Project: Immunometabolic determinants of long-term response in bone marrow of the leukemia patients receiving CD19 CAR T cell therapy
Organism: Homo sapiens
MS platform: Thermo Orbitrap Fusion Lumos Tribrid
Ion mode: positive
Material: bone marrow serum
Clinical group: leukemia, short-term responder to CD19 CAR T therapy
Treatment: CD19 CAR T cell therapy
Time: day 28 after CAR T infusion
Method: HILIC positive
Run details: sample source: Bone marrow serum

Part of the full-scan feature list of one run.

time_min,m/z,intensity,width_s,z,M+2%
6.50,92.0575,5.8e5,5,-,-
6.50,336.0488,4.7e5,5,-,-
6.50,145.0841,4.3e5,5,-,-
6.50,335.0457,4.2e5,5,-,-
6.50,409.1867,3.6e5,3,-,-
6.50,496.3398,3.4e5,8,-,-
6.50,254.1609,3.4e5,3,-,-
6.50,117.0573,2.9e5,3,-,-
6.50,371.1188,2.6e5,5,-,-
6.50,337.1427,2.5e5,6,-,-
6.50,206.0946,2.4e5,3,-,-
6.50,264.0545,2.0e5,7,-,-
6.50,348.9870,1.8e5,2,-,-
6.51,159.0916,2.0e6,3,1,-
6.51,218.0924,1.2e6,3,1,-
6.51,243.0531,1.2e6,4,1,-
6.51,259.0495,1.0e6,4,1,-
6.51,163.0536,8.2e5,10,-,-
6.51,132.0807,8.1e5,4,1,-
6.51,249.0611,5.9e5,4,-,-
6.51,130.0651,4.7e5,4,-,-
6.51,145.0760,4.6e5,4,-,-
6.51,143.0730,2.9e5,3,-,-
6.51,265.0575,2.6e5,7,-,-
6.51,283.0306,2.6e5,5,-,-
6.51,115.0541,2.5e5,3,-,-
6.51,308.1476,2.5e5,2,-,-
6.51,142.0652,2.4e5,3,-,-
6.51,160.0757,2.2e5,2,-,-
6.51,219.0765,2.1e5,3,-,-
6.52,130.0861,1.6e6,2,-,-
6.52,199.0012,1.1e6,14,-,-
6.52,139.9879,2.8e5,12,-,-
6.53,80.1309,4.5e5,29,-,-
6.53,210.0736,3.8e5,3,-,-
6.53,355.0635,2.3e5,4,-,-
6.54,159.1127,1.7e6,6,-,-
6.54,140.0019,1.2e6,5,-,-
6.54,168.1662,5.8e5,7,-,-
6.54,139.0502,5.1e5,3,-,-
